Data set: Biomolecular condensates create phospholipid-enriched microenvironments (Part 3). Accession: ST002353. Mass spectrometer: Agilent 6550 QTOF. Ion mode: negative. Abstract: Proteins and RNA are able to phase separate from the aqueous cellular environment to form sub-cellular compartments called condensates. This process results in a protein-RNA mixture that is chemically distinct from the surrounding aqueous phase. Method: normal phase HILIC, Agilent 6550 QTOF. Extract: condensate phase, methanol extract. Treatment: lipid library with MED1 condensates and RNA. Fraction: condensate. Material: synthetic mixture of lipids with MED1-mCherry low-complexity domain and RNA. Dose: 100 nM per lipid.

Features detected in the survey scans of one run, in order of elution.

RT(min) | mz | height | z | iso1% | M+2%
11.27 | 282.919 | 3.6e4 | - | - | -
11.27 | 175.073 | 3.1e4 | - | - | -
11.27 | 283.918 | 2.5e4 | - | - | -
11.27 | 224.948 | 2.0e4 | - | - | -
11.28 | 156.998 | 3.0e4 | - | - | -
11.28 | 234.158 | 2.0e4 | - | - | -
11.30 | 342.886 | 3.7e4 | - | - | -
11.32 | 323.186 | 2.0e4 | - | - | -
11.33 | 141.017 | 2.5e4 | - | - | -
11.35 | 144.990 | 2.3e4 | - | - | -
11.37 | 61.988 | 1.9e4 | - | - | -
11.42 | 561.032 | 2.1e4 | - | - | -
11.48 | 417.064 | 2.4e4 | - | - | -
11.55 | 289.280 | 3.7e4 | - | - | -
11.56 | 142.980 | 3.2e4 | - | - | -
11.62 | 130.944 | 2.3e4 | - | - | -
11.66 | 919.228 | 3.2e4 | - | - | -
11.68 | 203.946 | 3.6e4 | - | - | -
11.88 | 343.996 | 2.4e4 | - | - | -
11.95 | 200.950 | 3.0e4 | - | - | -
11.95 | 392.010 | 2.5e4 | - | - | -
12.01 | 193.087 | 2.5e4 | - | - | -
12.03 | 115.921 | 3.8e4 | - | - | -
12.21 | 323.186 | 2.3e4 | - | - | -
12.29 | 94.981 | 2.4e4 | - | - | -
12.44 | 96.976 | 2.4e4 | - | - | -
12.53 | 193.087 | 2.8e4 | - | - | -
12.54 | 352.052 | 2.8e4 | - | - | -
12.66 | 392.011 | 2.5e4 | - | - | -
12.82 | 261.073 | 2.5e4 | - | - | -
13.24 | 288.950 | 2.6e4 | - | - | -
13.47 | 340.001 | 3.4e4 | - | - | -
13.62 | 261.073 | 2.7e4 | - | - | -
13.81 | 491.044 | 2.7e4 | - | - | -
13.85 | 336.898 | 2.5e4 | - | - | -
14.58 | 207.139 | 2.7e4 | - | - | -
14.61 | 261.073 | 2.7e4 | - | - | -
14.69 | 491.045 | 3.8e4 | - | - | -
14.89 | 96.961 | 2.5e4 | - | - | -
15.04 | 261.073 | 2.5e4 | - | - | -
15.37 | 138.987 | 2.7e4 | - | - | -
15.39 | 261.073 | 2.4e4 | - | - | -
15.88 | 487.050 | 2.7e4 | - | - | -
16.02 | 288.950 | 3.5e4 | - | - | -
16.02 | 316.044 | 3.2e4 | - | - | -
16.05 | 207.139 | 2.7e4 | - | - | -
16.11 | 607.132 | 3.0e4 | - | - | -
16.41 | 487.050 | 2.5e4 | - | - | -
16.63 | 487.049 | 2.4e4 | - | - | -
16.78 | 272.937 | 2.8e4 | - | - | -
17.09 | 261.073 | 2.6e4 | - | - | -
17.14 | 123.044 | 2.5e4 | - | - | -
17.32 | 316.044 | 2.8e4 | - | - | -
17.32 | 419.174 | 1.0e4 | - | - | -
17.34 | 405.159 | 2.9e4 | - | - | -
17.34 | 304.115 | 8.8e3 | - | - | -
17.36 | 468.014 | 8.5e3 | - | - | -
17.37 | 453.998 | 1.7e4 | - | - | -
17.37 | 257.139 | 9.5e3 | - | - | -
17.37 | 272.088 | 8.1e3 | - | - | -
17.37 | 186.085 | 7.4e3 | - | - | -
17.39 | 127.076 | 2.8e4 | - | - | -
17.39 | 340.001 | 2.1e4 | - | - | -
17.39 | 341.000 | 9.7e3 | - | - | -
17.39 | 234.004 | 6.6e3 | - | - | -
17.40 | 170.082 | 1.5e4 | - | - | -
17.40 | 168.989 | 1.3e4 | - | - | -
17.40 | 161.021 | 7.6e3 | - | - | -
17.40 | 326.030 | 6.7e3 | - | - | -
17.40 | 227.040 | 6.1e3 | - | - | -
17.42 | 116.928 | 1.7e4 | - | - | -
17.42 | 325.169 | 1.3e4 | - | - | -
17.42 | 311.176 | 1.2e4 | - | - | -
17.42 | 174.041 | 8.3e3 | - | - | -
17.42 | 279.196 | 7.9e3 | - | - | -
17.42 | 277.146 | 7.6e3 | - | - | -
17.42 | 278.184 | 6.5e3 | - | - | -
17.42 | 327.181 | 5.7e3 | - | - | -
17.42 | 34.968 | 5.7e3 | - | - | -
17.44 | 227.092 | 9.3e3 | - | - | -
17.44 | 295.183 | 6.1e3 | - | - | -
17.44 | 233.980 | 5.4e3 | - | - | -
17.44 | 253.106 | 5.3e3 | - | - | -
17.44 | 224.948 | 4.9e3 | - | - | -
17.44 | 209.155 | 4.8e3 | - | - | -
17.45 | 461.964 | 2.3e4 | - | - | -
17.45 | 118.993 | 9.1e3 | - | - | -
17.45 | 295.155 | 8.0e3 | - | - | -
17.45 | 281.070 | 6.8e3 | - | - | -
17.45 | 209.935 | 5.7e3 | - | - | -
17.45 | 297.170 | 5.5e3 | - | - | -
17.45 | 455.003 | 4.4e3 | - | - | -
17.45 | 178.997 | 3.9e3 | - | - | -
17.47 | 283.264 | 2.8e4 | - | - | -
17.47 | 467.141 | 2.7e4 | 1 | 33 | 20
17.47 | 210.932 | 2.4e4 | - | - | -
17.47 | 75.009 | 7.0e3 | - | - | -
17.47 | 185.155 | 5.0e3 | - | - | -
17.47 | 321.128 | 4.4e3 | - | - | -
17.47 | 134.992 | 4.2e3 | - | - | -
17.47 | 396.871 | 4.2e3 | - | - | -
17.47 | 414.885 | 3.8e3 | - | - | -
17.47 | 715.064 | 3.8e3 | - | - | -
17.49 | 156.946 | 7.4e3 | - | - | -
17.49 | 130.994 | 7.1e3 | - | - | -
17.49 | 293.891 | 6.5e3 | - | - | -
17.49 | 297.279 | 5.4e3 | - | - | -
17.50 | 292.892 | 3.1e4 | - | - | -
17.50 | 497.151 | 2.4e4 | 1 | 30 | 23
17.50 | 73.029 | 1.4e4 | - | - | -
17.50 | 288.909 | 9.4e3 | - | - | -
17.50 | 481.155 | 8.5e3 | - | - | -
17.50 | 308.191 | 4.8e3 | - | - | -
17.50 | 302.930 | 4.2e3 | - | - | -
17.52 | 103.004 | 3.8e4 | - | - | -
17.52 | 310.902 | 2.5e4 | 1 | 26 | 23
17.52 | 276.969 | 2.5e4 | 1 | 14 | -
17.52 | 359.046 | 1.8e4 | 1 | 25 | 20
17.52 | 286.912 | 1.7e4 | - | - | -
17.52 | 354.946 | 1.1e4 | - | - | -
17.52 | 561.112 | 1.0e4 | - | - | -
17.52 | 100.934 | 6.9e3 | - | - | -
17.52 | 284.268 | 6.4e3 | - | - | -
17.52 | 351.221 | 6.3e3 | - | - | -
17.52 | 279.160 | 5.3e3 | - | - | -
17.52 | 545.117 | 5.2e3 | - | - | -
17.52 | 255.123 | 4.4e3 | - | - | -
17.54 | 235.953 | 2.1e4 | - | - | -
17.54 | 370.868 | 1.1e4 | - | - | -
17.54 | 543.967 | 9.1e3 | - | - | -
17.54 | 294.890 | 6.3e3 | - | - | -
17.54 | 437.021 | 5.1e3 | - | - | -
17.54 | 276.169 | 3.6e3 | - | - | -
17.54 | 511.166 | 3.5e3 | - | - | -
17.55 | 313.931 | 2.0e4 | - | - | -
17.55 | 144.993 | 1.4e4 | - | - | -
17.55 | 156.029 | 9.4e3 | - | - | -
17.55 | 247.941 | 7.7e3 | - | - | -
17.55 | 368.962 | 7.2e3 | - | - | -
17.55 | 72.993 | 6.2e3 | - | - | -
17.55 | 337.234 | 4.9e3 | - | - | -
17.55 | 169.964 | 4.5e3 | - | - | -
17.55 | 364.891 | 4.5e3 | - | - | -
17.55 | 352.858 | 4.1e3 | - | - | -
17.57 | 249.973 | 6.3e3 | - | - | -
17.57 | 415.108 | 6.2e3 | - | - | -
17.57 | 159.066 | 6.2e3 | - | - | -
17.57 | 167.071 | 5.5e3 | - | - | -
17.57 | 422.998 | 4.8e3 | - | - | -
17.57 | 373.062 | 4.5e3 | - | - | -
17.59 | 286.951 | 1.1e4 | - | - | -
17.59 | 327.947 | 5.4e3 | - | - | -
17.59 | 208.142 | 5.3e3 | - | - | -
17.59 | 391.908 | 5.3e3 | - | - | -
17.59 | 625.970 | 4.1e3 | - | - | -
17.59 | 131.072 | 3.8e3 | - | - | -
17.60 | 162.983 | 1.3e4 | - | - | -
17.60 | 315.930 | 5.5e3 | - | - | -
17.60 | 235.133 | 4.5e3 | - | - | -
17.60 | 653.404 | 4.3e3 | - | - | -
17.60 | 234.979 | 4.3e3 | - | - | -
17.60 | 272.991 | 3.8e3 | - | - | -
17.62 | 256.236 | 7.5e3 | - | - | -
17.62 | 281.138 | 4.5e3 | - | - | -
17.64 | 115.076 | 5.7e3 | - | - | -
17.64 | 426.000 | 4.9e3 | - | - | -
17.64 | 340.925 | 3.8e3 | - | - | -
17.65 | 418.971 | 4.3e3 | - | - | -
17.67 | 151.076 | 4.4e3 | - | - | -
17.69 | 213.186 | 7.7e3 | - | - | -
17.69 | 263.165 | 4.7e3 | - | - | -
17.70 | 369.192 | 4.8e3 | - | - | -
17.72 | 215.006 | 6.2e3 | - | - | -
17.73 | 326.994 | 5.8e3 | - | - | -
17.77 | 197.081 | 6.3e3 | - | - | -
17.77 | 306.962 | 5.5e3 | - | - | -
17.79 | 110.994 | 1.6e4 | - | - | -
17.79 | 194.090 | 5.8e3 | - | - | -
17.80 | 171.018 | 6.1e3 | - | - | -
17.83 | 315.066 | 8.0e3 | - | - | -
17.83 | 513.067 | 5.3e3 | - | - | -
17.87 | 369.192 | 5.5e3 | - | - | -
17.90 | 215.005 | 6.6e3 | - | - | -
17.92 | 143.108 | 7.1e3 | - | - | -
17.95 | 225.024 | 7.4e3 | - | - | -
17.97 | 168.989 | 1.2e4 | - | - | -
17.98 | 137.027 | 7.1e3 | - | - | -
17.98 | 237.147 | 6.4e3 | - | - | -
18.00 | 113.993 | 1.0e4 | - | - | -
18.00 | 265.180 | 6.7e3 | - | - | -
18.02 | 440.035 | 6.7e3 | - | - | -
18.03 | 431.065 | 1.2e4 | - | - | -
18.03 | 252.133 | 6.9e3 | - | - | -
18.07 | 127.001 | 2.8e4 | - | - | -
18.07 | 388.030 | 1.5e4 | - | - | -
18.07 | 307.027 | 6.5e3 | - | - | -
18.08 | 219.103 | 9.0e3 | - | - | -
18.08 | 427.016 | 7.9e3 | - | - | -
18.08 | 276.991 | 6.4e3 | - | - | -
18.10 | 551.032 | 1.5e4 | - | - | -
